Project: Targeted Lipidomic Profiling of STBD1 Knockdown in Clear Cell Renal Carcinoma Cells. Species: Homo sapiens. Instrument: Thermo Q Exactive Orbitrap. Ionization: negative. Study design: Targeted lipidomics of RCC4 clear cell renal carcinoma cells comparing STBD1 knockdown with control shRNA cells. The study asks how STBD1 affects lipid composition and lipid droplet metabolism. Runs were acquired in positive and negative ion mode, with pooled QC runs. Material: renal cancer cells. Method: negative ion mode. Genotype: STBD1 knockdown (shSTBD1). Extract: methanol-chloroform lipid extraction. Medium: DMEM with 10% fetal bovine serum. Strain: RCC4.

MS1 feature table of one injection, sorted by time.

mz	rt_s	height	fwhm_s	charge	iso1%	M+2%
874.460	430	1.4e4	18	-	-	-
265.951	430	1.2e4	39	-	-	-
1087.496	432	1.2e5	8	1	59	22
816.501	432	9.8e4	16	1	49	-
1009.480	432	4.1e4	8	1	75	55
918.547	432	4.0e4	10	-	-	-
952.476	432	3.4e4	16	1	48	-
1136.710	432	3.0e4	8	-	-	-
1081.478	432	2.7e4	11	-	-	-
1013.491	432	2.6e4	6	-	-	-
968.511	432	2.3e4	6	-	-	-
243.196	432	2.2e4	26	-	-	-
1291.459	432	1.9e4	10	-	-	-
241.108	432	1.7e4	16	-	-	-
836.543	432	1.6e4	28	-	-	-
1003.492	432	1.5e4	8	-	-	-
1155.484	433	6.4e4	13	1	69	-
884.491	433	6.0e4	16	1	48	-
941.492	433	5.5e4	8	1	47	46
243.953	433	5.5e4	124	-	-	-
1223.471	433	3.8e4	8	-	-	-
732.483	433	3.5e4	16	1	48	-
693.471	433	3.1e4	7	-	-	-
1077.465	433	3.1e4	8	-	-	-
657.498	433	3.0e4	6	-	-	-
1145.456	433	2.6e4	6	-	-	-
866.521	433	2.5e4	12	-	-	-
333.938	433	2.3e4	143	-	-	-
1118.428	433	2.2e4	6	-	-	-
501.862	433	1.9e4	16	-	-	-
220.877	433	1.7e4	18	-	-	-
225.113	433	1.6e4	36	-	-	-
228.160	433	1.2e4	16	-	-	-
798.532	435	9.1e4	13	1	54	15
552.463	435	6.1e4	7	-	-	-
542.435	435	4.6e4	7	-	-	-
977.538	435	4.4e4	8	-	-	-
215.868	435	3.1e4	57	-	-	-
773.523	435	2.5e4	28	-	-	-
786.527	435	2.4e4	10	-	-	-
215.092	435	2.0e4	36	-	-	-
335.891	435	1.8e4	44	-	-	-
688.491	435	1.4e4	11	-	-	-
393.894	435	1.2e4	34	-	-	-
784.520	436	9.6e4	6	-	-	-
874.560	436	3.8e4	11	1	45	-
469.913	436	2.4e4	113	-	-	-
210.949	436	2.4e4	36	-	-	-
642.837	436	1.2e4	13	-	-	-
299.002	436	1.2e4	11	-	-	-
759.519	438	8.2e4	12	1	35	15
248.986	438	4.7e4	80	-	-	-
473.306	438	2.8e4	70	1	48	-
212.910	438	1.6e4	15	-	-	-
782.499	438	1.5e4	10	-	-	-
200.858	438	1.4e4	10	-	-	-
1119.713	440	7.4e4	7	-	-	-
719.487	440	5.4e4	10	1	41	-
760.492	440	4.3e4	8	1	52	-
789.538	440	3.6e4	8	1	52	-
580.866	440	1.7e4	34	-	-	-
327.218	440	1.4e4	33	-	-	-
797.534	441	6.6e4	33	-	-	-
325.862	441	1.8e4	102	-	-	-
1063.498	441	1.8e4	8	-	-	-
435.894	441	1.6e4	20	-	-	-
317.952	441	1.4e4	64	-	-	-
219.087	441	1.4e4	76	-	-	-
530.867	441	1.3e4	23	-	-	-
269.176	441	1.2e4	71	-	-	-
712.839	441	1.2e4	10	-	-	-
401.926	443	2.1e4	36	-	-	-
726.531	443	1.5e4	7	-	-	-
395.909	443	1.2e4	15	-	-	-
660.462	445	3.2e4	8	-	-	-
911.509	445	1.8e4	10	-	-	-
537.901	445	1.6e4	154	-	-	-
386.862	445	1.5e4	31	-	-	-
776.816	445	1.4e4	11	-	-	-
766.539	445	1.2e4	11	-	-	-
842.517	446	7.0e4	15	-	-	-
1046.480	446	2.1e4	10	-	-	-
298.887	446	1.6e4	47	-	-	-
810.536	448	7.8e4	8	1	48	15
758.499	448	4.6e4	21	-	-	-
759.540	448	4.4e4	5	1	74	-
769.503	448	3.3e4	8	-	-	-
370.887	448	1.4e4	21	-	-	-
951.523	450	8.4e4	8	-	-	-
745.504	450	6.0e4	16	-	-	-
747.566	450	4.5e4	11	1	37	-
869.528	450	3.9e4	13	1	57	-
279.857	450	2.4e4	54	-	-	-
856.522	450	2.3e4	10	-	-	-
364.878	450	1.9e4	24	-	-	-
710.478	450	1.7e4	7	-	-	-
792.861	450	1.5e4	33	-	-	-
964.537	451	1.6e5	6	1	63	13
721.503	451	1.4e5	8	-	-	-
827.557	451	1.3e5	8	-	-	-
1032.525	451	9.3e4	8	-	-	-
1100.512	451	5.0e4	8	-	-	-
889.521	451	4.9e4	11	-	-	-
1019.509	451	3.7e4	8	-	-	-
888.519	451	3.5e4	8	-	-	-
1087.499	451	3.5e4	7	-	-	-
895.539	451	2.2e4	15	-	-	-
1026.506	451	2.2e4	6	-	-	-
863.506	451	2.1e4	12	-	-	-
275.879	451	1.7e4	6	-	-	-
853.676	451	1.7e4	8	-	-	-
463.896	451	1.3e4	13	-	-	-
673.529	451	1.3e4	7	-	-	-
283.228	451	1.2e4	21	-	-	-
604.872	451	1.2e4	26	-	-	-
795.518	453	7.5e4	10	1	59	-
954.507	453	3.8e4	11	-	-	-
958.516	453	2.8e4	6	-	-	-
957.508	453	2.1e4	15	-	-	-
485.348	453	1.8e4	16	-	-	-
931.492	453	1.2e4	10	-	-	-
927.523	454	4.7e4	21	1	45	-
746.506	454	3.3e4	15	-	-	-
786.509	454	2.2e4	13	-	-	-
373.223	454	1.9e4	55	-	-	-
511.853	454	1.8e4	8	-	-	-
1189.756	456	4.4e4	8	1	78	-
900.576	456	2.1e4	13	1	79	-
500.853	456	2.0e4	6	-	-	-
890.524	456	1.7e4	10	-	-	-
736.518	458	1.2e5	10	1	42	-
784.513	458	6.7e4	28	-	-	-
686.477	458	4.3e4	18	-	-	-
950.492	458	2.0e4	8	-	-	-
352.912	458	1.3e4	24	-	-	-
892.532	459	1.5e5	10	1	61	-
547.508	459	7.8e4	7	-	-	-
960.520	459	7.1e4	10	1	74	25
537.479	459	6.5e4	7	-	-	-
883.493	459	5.2e4	24	1	75	-
1028.508	459	5.2e4	8	1	53	-
1021.525	459	4.3e4	10	1	63	-
951.481	459	4.1e4	10	-	-	-
814.516	459	3.4e4	11	-	-	-
736.488	459	3.3e4	7	-	-	-
424.380	459	2.8e4	6	-	-	-
1392.238	459	2.2e4	11	-	-	-
872.492	459	1.7e4	8	-	-	-
341.270	459	1.4e4	64	-	-	-
1164.481	459	1.4e4	10	-	-	-
871.534	461	1.5e5	8	1	62	-
847.535	461	1.4e5	10	1	39	-
815.506	461	1.3e5	21	-	-	-
953.537	461	9.4e4	10	1	64	-
1089.512	461	3.6e4	10	-	-	-
205.839	461	1.7e4	49	-	-	-
213.015	461	1.6e4	20	-	-	-
270.216	461	1.5e4	31	-	-	-
289.886	461	1.5e4	33	-	-	-
314.242	461	1.4e4	28	-	-	-
214.145	461	1.3e4	8	-	-	-
1382.815	463	8.3e4	10	1	64	-
821.568	463	4.6e4	6	1	45	-
1191.771	463	3.7e4	8	1	56	-
1096.494	463	3.0e4	10	-	-	-
201.149	463	2.7e4	36	-	-	-
255.197	463	1.9e4	12	-	-	-
687.481	463	1.9e4	11	-	-	-
768.622	463	1.8e4	6	-	-	-
255.124	463	1.3e4	33	-	-	-
718.548	464	1.3e5	7	1	39	-
897.550	464	1.3e5	8	1	62	13
808.514	464	1.2e5	8	1	46	-
708.519	464	1.1e5	8	1	49	-
771.518	464	7.8e4	18	1	60	-
919.551	464	5.3e4	8	1	45	-
1109.695	464	4.7e4	7	1	63	-
1054.522	464	4.0e4	10	1	43	-
786.536	464	3.4e4	7	-	-	-
718.482	464	2.9e4	6	-	-	-
229.920	464	2.4e4	33	-	-	-
255.822	464	1.9e4	51	-	-	-
230.956	464	1.6e4	60	-	-	-
398.887	464	1.5e4	29	-	-	-
281.212	464	1.4e4	10	-	-	-
862.559	464	1.2e4	15	-	-	-
986.535	466	7.4e4	11	1	50	-
977.496	466	6.5e4	10	1	61	30
936.520	466	4.0e4	15	-	-	-
899.479	466	3.3e4	6	-	-	-
1004.507	466	2.4e4	15	-	-	-
421.227	466	1.5e4	16	-	-	-
909.510	468	1.0e5	19	1	68	55
831.491	468	4.8e4	8	-	-	-
1204.643	469	1.3e5	7	-	-	-
1180.740	469	8.9e4	7	-	-	-
823.548	469	6.6e4	11	-	-	-
868.532	469	5.9e4	29	-	-	-
1126.627	469	5.5e4	7	-	-	-
248.986	469	3.2e4	8	-	-	-
